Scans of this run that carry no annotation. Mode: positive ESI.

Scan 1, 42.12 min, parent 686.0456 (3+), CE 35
1977.319[100]
831.279[84]
1986.567[26]
1976.590[20]
944.901[8]
474.984[8]
823.165[7]
1809.069[7]
832.299[6]
1889.681[6]
396.128[5]
738.860[5]
368.229[5]
1989.824[5]
1980.556[5]
838.659[5]
888.076[5]
920.720[4]
1108.762[4]
766.803[4]
1990.971[4]
662.755[4]
1760.409[4]
628.288[4]

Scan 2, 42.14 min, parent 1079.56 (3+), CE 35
1424.434[100]
1488.472[56]
1966.925[45]
1415.444[36]
1030.491[30]
1368.032[22]
1971.890[20]
1979.035[20]
1159.680[18]
1989.910[18]
1160.799[17]
1965.810[16]
1358.765[15]
1246.576[15]
1283.002[14]
1038.953[14]
986.721[13]
1318.125[12]
1036.525[12]
1519.807[11]
1318.753[11]
1519.023[10]
963.591[10]
1031.391[9]
1137.190[9]
1061.845[9]
879.318[9]
977.618[8]

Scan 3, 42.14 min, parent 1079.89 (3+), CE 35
1424.445[100]
1978.534[71]
1488.574[69]
1415.583[48]
1425.230[42]
1030.569[37]
1159.652[35]
1039.220[32]
1368.295[28]
1246.595[23]
1367.595[21]
1062.234[21]
1031.179[21]
1489.230[20]
995.864[19]
1519.100[18]
1160.592[18]
1545.817[17]
1358.828[17]
1029.950[17]
963.497[16]
916.827[16]
1282.729[16]
1137.478[15]
389.242[14]
1359.572[13]
986.698[13]
1989.656[13]

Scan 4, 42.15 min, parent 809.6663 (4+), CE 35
1922.352[100]
912.447[62]
1367.974[33]
879.390[32]
1952.098[27]
1030.809[25]
950.078[24]
773.736[19]
1424.476[17]
1968.906[16]
1938.173[15]
995.555[13]
1425.224[11]
1318.104[10]
1137.303[10]
1964.167[9]
1966.296[8]
1007.293[7]
1879.271[7]
1318.824[7]
943.926[7]
1980.974[6]
389.293[6]
888.934[6]
858.724[6]
791.717[6]
1021.527[6]
916.924[6]

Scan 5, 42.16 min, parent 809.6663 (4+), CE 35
949.971[100]
1880.625[75]
912.096[64]
1424.287[57]
1910.508[56]
884.410[44]
879.239[42]
1367.690[38]
773.382[35]
1944.394[29]
883.362[28]
1947.122[27]
1031.113[27]
717.789[27]
1039.076[27]
1030.211[26]
696.958[26]
1137.245[26]
1007.428[25]
879.848[23]
992.852[22]
1886.339[18]
917.275[17]
1928.698[16]
1024.762[16]
960.140[16]
791.460[16]
1318.140[15]

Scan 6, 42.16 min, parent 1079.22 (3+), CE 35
1424.156[100]
1488.210[73]
1964.633[65]
1946.776[60]
1367.957[39]
1246.638[39]
1039.016[37]
1944.856[33]
1997.880[32]
1387.722[28]
1013.180[27]
995.740[27]
986.586[24]
1955.608[23]
1159.759[21]
1058.792[21]
1137.208[20]
1318.239[20]
916.440[20]
1184.636[20]
1101.753[19]
1040.963[19]
1545.349[18]
1415.625[17]
1038.123[16]
1201.161[16]
1518.736[15]
849.754[15]

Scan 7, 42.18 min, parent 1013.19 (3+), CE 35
1324.790[100]
1388.671[57]
1268.248[27]
1969.901[27]
1998.681[27]
1315.753[27]
964.315[23]
1997.828[21]
1446.018[20]
1389.386[19]
1989.471[18]
1967.663[15]
1159.855[13]
930.578[12]
1966.915[11]
1965.629[11]
1990.379[10]
1436.959[9]
1056.707[9]
1970.907[8]
939.477[8]
1037.858[8]
1183.300[7]
1001.366[7]
1961.371[7]
940.148[7]
925.797[7]
1911.332[7]

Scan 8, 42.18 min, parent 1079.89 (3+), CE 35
1963.932[100]
1424.577[21]
1999.561[16]
1488.559[11]
1368.460[11]
1545.560[9]
1416.018[8]
1030.313[7]
1031.059[7]
1415.362[7]
1039.379[6]
1425.232[6]
1246.842[6]
1489.419[5]
1896.665[5]
1519.329[5]
916.496[5]
1062.015[5]
1159.682[5]
1025.428[4]
1367.645[4]
986.641[4]
995.907[4]

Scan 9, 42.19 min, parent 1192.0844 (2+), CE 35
1877.562[100]
1983.370[38]
1777.113[22]
1943.006[16]
1517.991[13]
1878.769[11]
1970.117[10]
1632.874[10]
1916.053[9]
1110.735[9]
1958.857[8]
506.194[7]
1719.990[7]
1633.797[7]
1895.161[7]
866.437[6]
1119.555[6]
1029.156[5]
1109.882[5]
1517.369[4]
1790.745[4]
1519.001[4]

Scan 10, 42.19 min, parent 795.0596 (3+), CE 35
1741.289[100]
1900.867[41]
1967.231[28]
1981.313[22]
1998.401[18]
895.517[12]
1983.317[12]
1823.729[11]
1909.970[10]
1938.024[9]
1119.910[9]
1925.505[9]
1110.621[9]
1860.740[8]
1915.102[8]
1037.519[8]
939.868[7]
1038.293[7]
930.523[7]
1909.089[6]
1921.357[6]
1028.780[6]
1964.741[6]
1760.674[5]
1958.333[5]
660.096[5]
1963.690[5]
768.851[4]

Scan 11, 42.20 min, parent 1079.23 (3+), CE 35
1978.635[100]

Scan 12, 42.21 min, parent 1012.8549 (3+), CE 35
1977.409[100]
1324.912[91]
1388.937[51]
1997.158[47]
1268.287[31]
1889.281[21]
939.580[17]
1315.642[17]
1159.621[13]
1316.255[12]
1445.713[12]
930.583[11]
1446.379[10]
1183.393[8]
1246.666[8]
964.401[7]
896.069[7]
1037.957[7]
963.745[7]
1259.111[6]
502.306[6]
1973.454[6]
995.391[6]
1143.073[5]
1119.164[5]
1001.281[4]
389.330[4]

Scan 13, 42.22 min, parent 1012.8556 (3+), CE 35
1843.686[100]
1325.333[97]
1324.598[57]
1315.936[52]
1388.776[41]
1268.419[35]
1389.413[34]
1982.472[32]
1941.178[29]
1948.776[26]
1972.790[20]
939.667[16]
1446.245[15]
1259.444[14]
930.774[14]
887.132[12]
1159.686[11]
896.158[11]
964.266[11]
1183.507[10]
1246.711[9]
1996.626[9]
1621.531[9]
963.429[8]
1914.389[8]
389.309[8]
958.954[8]
1037.607[8]

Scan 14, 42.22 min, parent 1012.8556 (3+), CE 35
1982.765[100]
1324.640[19]
1981.339[16]
1388.620[15]
1970.339[13]
1315.821[9]
1738.824[8]
1851.112[8]
1268.086[7]
1905.507[6]
995.502[5]
1037.503[5]
1445.816[4]

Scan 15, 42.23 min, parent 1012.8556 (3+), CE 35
1325.082[100]
1389.294[96]
1325.796[91]
1316.047[56]
1268.723[45]
1316.837[40]
1811.333[39]
1259.799[26]
1390.126[25]
1992.143[25]
1446.269[21]
930.769[17]
1447.195[17]
940.113[16]
1183.444[15]
389.371[13]
887.521[12]
1960.546[12]
970.978[12]
963.627[12]
1437.368[11]
1144.079[11]
1878.861[10]
1307.302[10]
939.491[10]
1962.733[10]
1159.516[10]
896.347[10]

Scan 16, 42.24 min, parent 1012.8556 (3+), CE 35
1325.885[100]
1316.846[38]
1389.660[35]
1390.268[35]
1268.974[27]
1325.010[23]
1989.743[23]
1978.838[22]
1942.934[20]
1269.735[14]
1446.745[13]
1259.951[13]
940.177[13]
389.282[11]
964.999[11]
1160.753[9]
1002.065[9]
896.134[9]
1447.446[8]
1120.353[8]
1184.972[7]
1246.622[7]
1942.151[6]
1979.931[6]
1985.057[6]
958.965[6]
1184.054[6]
995.926[6]

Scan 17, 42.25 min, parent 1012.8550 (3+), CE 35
1324.900[100]
1388.915[52]
1976.632[28]
1268.268[26]
1922.168[16]
1446.116[15]
1892.660[14]
1315.605[14]
1973.744[14]
930.630[13]
963.611[12]
1966.499[12]
1843.974[10]
939.514[10]
1259.211[9]
1316.264[9]
389.305[7]
1988.524[7]
1119.359[7]
1218.802[7]
1183.398[6]
1037.528[6]
1306.660[6]
995.633[6]
1818.474[6]
964.436[5]
1001.028[5]
1246.678[5]

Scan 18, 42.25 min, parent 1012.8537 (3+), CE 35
1325.457[100]
1945.425[100]
1389.600[64]
1324.651[63]
1388.781[58]
1268.600[44]
1316.334[36]
1977.262[28]
1267.992[26]
1446.067[26]
1315.623[26]
1991.037[23]
995.499[18]
963.860[16]
1259.312[16]
940.189[16]
964.766[15]
1037.699[15]
887.104[15]
1929.422[14]
896.136[14]
1159.562[14]
1904.221[13]
1246.779[12]
930.586[12]
1307.411[11]
389.273[10]
502.254[9]

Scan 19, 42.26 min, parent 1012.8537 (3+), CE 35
1325.125[100]
1389.138[79]
1942.500[75]
1325.866[51]
1316.193[49]
1920.003[40]
1268.450[31]
1389.983[28]
1446.369[19]
995.729[18]
964.684[17]
1944.605[16]
1988.508[14]
930.691[14]
1938.759[14]
939.804[13]
1996.564[12]
1183.347[11]
1218.921[11]
896.240[10]
887.604[10]
1260.201[10]
1160.794[10]
1269.295[10]
1001.545[10]
970.641[10]
963.442[8]
1159.710[8]

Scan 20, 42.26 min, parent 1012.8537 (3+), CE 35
1324.684[100]
1937.088[86]
1994.995[76]
1388.779[62]
1268.144[37]
1315.623[32]
1994.280[25]
939.625[21]
389.355[18]
930.414[14]
1957.722[14]
895.986[13]
1795.825[11]
1159.877[11]
995.115[11]
1140.781[10]
997.866[9]
922.969[9]
982.840[9]
1316.593[9]
1105.954[8]
1932.504[8]
502.461[8]
909.928[8]
1173.934[8]
837.121[8]
1183.091[8]
1445.947[8]

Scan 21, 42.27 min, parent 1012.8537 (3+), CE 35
1325.833[100]
1389.968[75]
1316.573[49]
1325.069[37]
1269.364[35]
1989.852[33]
1389.175[25]
1446.704[21]
1268.636[19]
1260.361[16]
939.721[16]
896.783[15]
931.280[14]
965.205[12]
887.725[11]
996.117[10]
1949.760[10]
1317.337[10]
502.406[9]
389.247[9]
1160.732[9]
1246.651[9]
1955.579[9]
1159.796[8]
963.564[8]
1259.434[8]
1038.197[7]
940.629[7]

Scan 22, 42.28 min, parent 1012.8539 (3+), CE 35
1325.004[100]
1388.986[65]
1315.818[27]
1325.731[20]
1446.121[18]
1268.015[16]
930.714[15]
1316.670[14]
1389.777[14]
1259.358[12]
964.561[11]
1268.696[10]
939.608[10]
887.221[10]
1944.004[10]
1037.971[10]
995.611[9]
1183.360[8]
896.163[8]
1973.621[8]
1306.991[8]
1246.741[8]
963.545[7]
1260.318[6]
389.331[6]
1218.898[6]
1159.711[6]
1160.616[6]

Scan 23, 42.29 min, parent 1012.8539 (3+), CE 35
1814.642[100]
1324.629[77]
1388.668[62]
1981.617[30]
1268.147[27]
1315.692[26]
1993.617[22]
939.538[15]
995.250[12]
1975.085[11]
389.376[10]
1159.650[10]
1436.985[9]
1445.918[9]
1259.142[8]
930.597[7]
1218.611[7]
1968.524[7]
1953.354[7]
1246.689[6]
963.754[6]
896.073[5]
1037.360[4]
1842.876[4]
970.200[4]
1183.174[4]

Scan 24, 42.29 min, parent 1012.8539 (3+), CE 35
1325.121[100]
1389.107[66]
1325.971[55]
1316.312[54]
1389.841[40]
1268.476[29]
1269.119[29]
1987.524[25]
939.916[17]
1446.131[17]
1972.115[17]
930.942[17]
964.608[16]
1259.212[15]
995.891[14]
1975.761[14]
1446.826[12]
1260.081[12]
389.243[11]
1219.401[9]
1974.584[8]
1209.936[8]
1437.798[8]
1307.611[8]
963.442[8]
1159.690[8]
887.516[8]
502.441[8]

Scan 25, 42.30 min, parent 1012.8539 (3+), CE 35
1325.485[100]
1389.783[87]
1316.576[48]
1326.218[48]
1268.915[34]
1447.051[23]
1958.029[20]
1390.501[18]
1389.006[17]
1269.582[14]
940.038[13]
1219.765[13]
389.279[12]
964.694[12]
887.636[12]
896.697[12]
1438.331[12]
1247.718[12]
1931.144[11]
878.150[10]
1184.096[10]
1317.463[10]
930.886[9]
1160.723[8]
1259.576[7]
1965.573[7]
1246.658[7]
1002.132[7]

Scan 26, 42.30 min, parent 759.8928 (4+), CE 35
1967.747[100]
895.938[58]
845.993[54]
1037.858[47]
1324.851[43]
813.238[43]
860.480[37]
741.508[28]
839.977[28]
887.060[27]
624.170[26]
1218.737[25]
502.313[24]
601.404[23]
710.037[23]
659.522[22]
750.775[22]
806.578[22]
1942.920[20]
721.782[19]
1259.568[18]
883.544[18]
964.383[18]
877.390[17]
939.604[16]
1028.557[16]
817.190[16]
878.151[16]

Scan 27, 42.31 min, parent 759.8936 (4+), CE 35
896.192[100]
813.058[95]
846.391[77]
1890.018[76]
926.560[70]
1324.886[68]
502.539[60]
883.695[59]
601.429[57]
810.246[57]
710.063[55]
877.761[51]
807.181[51]
939.568[51]
860.711[50]
845.650[43]
1219.297[41]
623.942[38]
930.705[38]
1847.682[37]
816.991[35]
1218.550[34]
1037.537[34]
1325.793[32]
703.066[31]
1980.339[30]
887.096[30]
1985.343[30]

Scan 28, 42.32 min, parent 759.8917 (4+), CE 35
1947.471[100]
845.997[70]
813.017[65]
1037.598[47]
896.171[38]
601.535[38]
709.920[35]
887.156[32]
810.148[31]
860.500[31]
964.573[30]
659.466[28]
502.450[28]
1985.674[27]
624.047[26]
750.641[26]
1324.692[24]
1922.251[23]
1325.419[21]
702.884[20]
1028.976[20]
816.782[20]
389.267[20]
883.837[20]
782.881[19]
1259.465[18]
700.969[16]
807.030[15]

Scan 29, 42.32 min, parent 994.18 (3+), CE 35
1999.177[100]
1296.393[87]
1360.798[43]
1287.483[36]
1239.607[36]
1360.151[32]
1975.228[27]
1240.410[18]
1230.850[17]
1417.661[12]
976.548[12]
910.938[12]
1946.813[10]
389.252[9]
502.451[9]
963.444[8]
849.672[8]
1877.266[7]
915.736[7]
1278.779[7]
1246.712[7]
1159.599[7]
1189.863[7]
1190.716[6]
1874.884[6]
1925.186[6]
947.834[6]
1154.685[6]

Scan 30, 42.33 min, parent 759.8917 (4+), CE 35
813.152[100]
883.735[67]
896.239[67]
1037.869[66]
659.602[63]
1325.012[56]
939.669[46]
845.829[45]
1268.238[45]
624.058[45]
887.396[45]
860.917[44]
846.559[41]
601.437[38]
502.427[37]
1947.723[34]
810.393[34]
1912.062[30]
701.086[28]
1218.700[28]
926.535[27]
877.634[27]
817.156[26]
724.143[25]
1985.441[24]
710.550[22]
746.520[22]
741.650[22]

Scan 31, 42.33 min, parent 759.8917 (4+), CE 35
1975.419[100]
1992.410[73]
812.832[52]
1504.626[46]
845.375[42]
1911.088[28]
741.636[24]
1921.832[22]
883.455[20]
1324.637[20]
926.412[20]
806.933[18]
964.246[18]
601.306[18]
502.478[17]
810.069[17]
833.911[17]
939.443[16]
847.340[15]
963.402[14]
728.008[14]
817.123[13]
945.926[13]
597.300[12]
710.041[12]
612.038[12]
1933.699[12]
1183.171[12]

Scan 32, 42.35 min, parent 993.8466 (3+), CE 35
1296.485[100]
1998.661[81]
1360.458[68]
1976.008[51]
1995.397[44]
1287.435[43]
1240.215[39]
1979.414[32]
1297.320[30]
1921.336[24]
1928.067[22]
1361.311[20]
1417.317[17]
1239.556[16]
945.418[13]
1190.556[12]
1288.314[12]
867.937[11]
858.532[11]
946.194[10]
911.237[10]
1825.156[10]
1418.140[10]
1231.505[9]
903.029[9]
1230.345[9]
1159.841[8]
1155.296[8]

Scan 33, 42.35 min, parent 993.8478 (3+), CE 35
1932.414[100]
1999.770[41]
1986.422[39]
1296.463[27]
1908.434[22]
1360.316[19]
1964.921[14]
1287.245[13]
1239.698[9]
1891.817[9]
1979.835[7]
902.387[6]
1949.291[6]
1417.609[5]
1917.286[4]
1927.903[4]
1995.667[4]

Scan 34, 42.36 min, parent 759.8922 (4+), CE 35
1982.098[100]
896.128[40]
860.731[34]
812.851[33]
1324.728[33]
886.940[31]
741.456[28]
883.630[28]
845.811[27]
1218.772[25]
1824.573[24]
939.355[23]
926.188[22]
659.640[21]
672.682[19]
1996.536[19]
1875.658[19]
839.809[19]
964.377[18]
601.518[17]
1988.405[16]
1268.285[16]
1037.581[16]
877.551[13]
1954.616[12]
1960.857[11]
1315.696[11]
623.934[11]

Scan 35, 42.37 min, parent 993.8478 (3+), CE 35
1957.382[100]
1296.222[63]
1360.198[47]
1953.544[32]
1239.696[18]
1287.188[17]
1417.405[17]
1982.961[16]
1190.067[15]
1230.744[15]
1159.725[14]
901.837[14]
1210.927[13]
1986.515[11]
1297.093[9]
1987.662[9]
951.307[9]
1361.018[9]
911.022[8]
389.271[7]
963.399[7]
1096.796[7]
1908.304[7]
945.536[7]
858.624[6]
1962.401[6]
1038.794[6]
721.936[6]

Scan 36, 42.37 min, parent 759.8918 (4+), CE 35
1945.152[100]
845.840[100]
813.011[93]
1990.221[86]
896.236[83]
1984.762[75]
1982.692[56]
1954.437[54]
1994.385[53]
939.645[50]
1938.521[50]
964.459[47]
502.413[46]
1037.927[42]
601.394[40]
1324.879[40]
884.264[37]
807.086[36]
926.756[33]
701.101[31]
624.164[30]
860.746[28]
750.217[28]
710.092[26]
1218.534[26]
672.463[25]
389.279[25]
883.264[23]

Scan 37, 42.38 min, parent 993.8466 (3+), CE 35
1296.358[100]
1360.418[63]
1239.895[37]
1287.716[21]
1417.527[16]
1897.308[16]
1230.817[11]
858.582[11]
1190.198[10]
982.330[9]
1908.938[9]
911.181[9]
1287.076[9]
1954.519[7]
867.434[7]
389.325[6]
902.008[6]
902.708[6]
1159.597[6]
1154.898[5]
1876.707[5]
976.542[5]
672.447[5]
1990.761[5]
963.559[4]
502.377[4]
694.258[4]
1090.988[4]

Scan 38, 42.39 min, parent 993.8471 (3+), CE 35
1296.813[100]
1360.384[98]
1287.434[53]
1296.130[52]
1239.919[44]
1417.509[33]
1361.220[32]
858.629[22]
1240.597[18]
1288.295[16]
902.174[16]
1823.285[15]
1231.367[14]
1246.751[14]
389.276[13]
1230.651[12]
945.597[11]
867.772[11]
1418.428[11]
1159.611[11]
1155.371[11]
963.669[10]
1190.867[10]
911.173[9]
1278.358[9]
1845.739[7]
1160.705[7]
800.612[7]

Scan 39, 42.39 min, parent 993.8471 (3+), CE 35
1296.138[100]
1985.452[95]
1360.097[68]
1287.146[56]
1239.673[56]
1917.509[51]
1417.210[24]
1953.744[22]
945.513[22]
901.989[21]
1230.706[20]
858.459[19]
963.820[18]
1154.455[16]
1159.620[16]
1882.727[14]
1994.870[14]
911.047[13]
1261.764[13]
867.438[13]
982.118[12]
1937.100[11]
1857.073[11]
975.467[11]
1361.254[11]
1246.537[10]
502.403[10]
1181.052[9]

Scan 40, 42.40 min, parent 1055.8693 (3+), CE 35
1389.469[100]
1453.421[73]
1380.241[36]
1332.834[26]
1323.731[25]
1159.715[21]
1004.238[18]
995.111[17]
1007.685[17]
1246.664[16]
963.638[15]
1510.922[15]
1779.706[14]
1038.406[14]
1093.230[13]
1044.247[13]
1501.480[13]
1371.363[12]
1997.119[12]
1274.577[11]
1283.285[11]
1247.926[10]
995.733[10]
1183.676[10]
389.267[10]
1380.898[10]
1785.941[9]
1919.863[9]

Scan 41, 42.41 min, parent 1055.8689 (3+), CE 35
1953.678[100]
1389.460[41]
1971.990[39]
1453.401[35]
1924.561[33]
1390.288[25]
1038.498[23]
1324.040[23]
1007.645[19]
1986.177[19]
995.188[19]
1380.235[18]
1102.320[17]
1143.819[13]
1004.338[13]
1916.206[13]
1454.212[12]
1159.674[12]
1510.948[12]
1160.564[10]
1274.774[10]
1283.812[9]
1380.934[9]
881.647[9]
1404.369[8]
1502.586[8]
1501.725[8]
1246.884[8]

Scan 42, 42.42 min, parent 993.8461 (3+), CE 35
1296.801[100]
1360.799[57]
1296.063[56]
1287.413[41]
1239.857[40]
1360.106[30]
1417.507[25]
1998.864[22]
1231.042[21]
1942.208[15]
945.582[14]
902.270[14]
910.917[13]
389.348[12]
1159.603[11]
1418.314[11]
1240.826[11]
1190.212[11]
858.499[11]
1154.833[10]
1288.214[10]
963.626[9]
502.443[8]
1870.963[7]
672.480[7]
1142.569[7]
911.601[7]
580.853[7]

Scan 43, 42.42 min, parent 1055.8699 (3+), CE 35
1389.369[100]
1332.940[49]
1380.338[36]
1453.206[34]
1510.661[22]
1004.145[19]
942.641[18]
1102.314[17]
1159.642[17]
1948.393[17]
1323.642[15]
960.685[14]
1979.012[14]
1979.840[14]
1453.822[14]
1038.192[13]
1283.322[13]
1247.660[11]
1519.687[11]
1246.623[11]
1929.958[10]
815.183[10]
1371.463[10]
389.183[9]
1956.423[9]
881.576[9]
823.995[9]
1501.622[8]

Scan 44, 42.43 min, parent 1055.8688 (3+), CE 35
1389.548[100]
1332.955[63]
1453.619[59]
1380.576[52]
1390.242[26]
1247.964[26]
1323.904[22]
1038.385[21]
1004.168[21]
1246.755[20]
1007.399[20]
1510.812[18]
1159.657[17]
995.050[16]
1102.359[16]
963.611[14]
1372.030[13]
1388.908[12]
1872.544[12]
995.820[11]
1143.817[10]
389.300[10]
502.479[10]
1333.731[10]
1454.401[10]
1948.343[10]
1316.075[9]
1008.413[9]

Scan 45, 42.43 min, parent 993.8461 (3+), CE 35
1296.142[100]
1360.147[67]
1287.129[42]
1417.295[39]
1239.661[38]
1917.576[33]
1977.517[25]
1899.470[23]
1916.917[21]
902.047[19]
1230.673[17]
1086.703[15]
1246.714[15]
502.464[14]
1955.395[12]
867.477[12]
926.803[12]
1190.163[12]
1975.302[11]
963.556[11]
945.191[10]
849.731[10]
1159.655[9]
1094.351[9]
1061.257[9]
1137.992[9]
1154.663[8]
1133.287[8]

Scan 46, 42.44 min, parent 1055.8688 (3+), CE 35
1389.581[100]
1380.815[57]
1390.207[56]
995.498[44]
1454.237[44]
1332.943[43]
1453.606[43]
1324.371[29]
1333.666[28]
1978.927[27]
1004.455[26]
1371.886[24]
1159.756[22]
1247.749[21]
1007.757[20]
1501.909[19]
1013.460[17]
1961.001[16]
951.506[16]
1908.190[16]
1044.726[16]
1160.617[15]
963.558[15]
1510.579[13]
815.807[13]
952.268[13]
389.331[12]
1390.889[12]

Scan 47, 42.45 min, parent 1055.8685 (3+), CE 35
1389.396[100]
1453.330[84]
1332.826[56]
1380.412[50]
1159.559[32]
1007.602[26]
1927.491[22]
1246.594[21]
1004.082[21]
1038.245[20]
1510.388[18]
1323.622[17]
951.422[17]
1247.635[16]
1283.308[15]
963.602[15]
995.017[14]
1102.211[14]
1013.435[12]
1229.731[12]
1093.034[12]
1160.725[11]
995.671[10]
1324.280[10]
389.410[10]
1142.553[9]
1971.297[9]
1501.853[9]

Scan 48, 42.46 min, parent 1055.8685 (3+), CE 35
1389.548[100]
1332.897[44]
1453.866[40]
1380.885[38]
1004.220[24]
995.242[23]
1380.147[21]
1453.246[20]
1510.646[20]
1390.317[19]
1159.632[18]
1842.173[14]
963.489[14]
1007.514[13]
1246.698[13]
1102.628[13]
1038.438[13]
1013.670[12]
1044.316[12]
389.315[12]
951.654[11]
1247.666[11]
1371.568[10]
1323.532[9]
1143.960[9]
1101.816[9]
1501.607[9]
1160.613[8]

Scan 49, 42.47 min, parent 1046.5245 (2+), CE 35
939.698[100]
930.701[98]
1517.682[69]
1877.844[45]
1518.786[44]
1878.932[37]
1790.866[37]
921.988[34]
1341.672[33]
1977.700[25]
1632.794[23]
1886.679[23]
1791.964[21]
1028.779[14]
1633.838[14]
921.359[14]
1342.715[12]
881.041[11]
887.047[11]
1418.724[11]
557.327[10]
733.334[10]
896.058[9]
1317.745[9]
575.066[9]
1019.506[8]
877.964[8]
912.463[8]

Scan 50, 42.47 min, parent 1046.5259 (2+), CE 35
930.587[100]
1517.721[97]
939.578[85]
1878.011[61]
1341.780[48]
1632.872[26]
1790.792[24]
921.567[23]
1985.135[19]
1949.741[17]
1860.050[14]
1317.795[14]
916.745[13]
1028.631[13]
1418.663[12]
575.404[11]
1892.831[10]
1022.430[10]
733.378[9]
887.291[9]
872.871[8]
864.205[8]
969.918[7]
557.194[7]
1093.349[7]
988.096[7]
912.498[7]
925.624[6]

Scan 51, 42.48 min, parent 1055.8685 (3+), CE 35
1902.013[100]
1964.965[36]
1389.304[36]
1987.783[32]
1872.278[31]
1846.987[21]
1967.224[20]
1933.366[19]
1958.574[17]
1994.841[17]
1999.878[14]
1380.389[11]
1250.922[11]
1926.347[10]
1012.785[9]
1995.523[9]
1091.079[8]
1874.311[7]
1038.299[7]
1283.479[7]
1194.587[7]
1986.882[6]
1963.310[6]
1453.607[6]
1332.715[6]
1819.584[6]
1257.869[6]
1102.312[5]

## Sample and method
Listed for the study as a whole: food metagenome, blank sample
Instrument: LTQ-FT (Thermo Fisher Scientific)
Sample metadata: organism: food metagenome; food: Pork sausage Vienna
Data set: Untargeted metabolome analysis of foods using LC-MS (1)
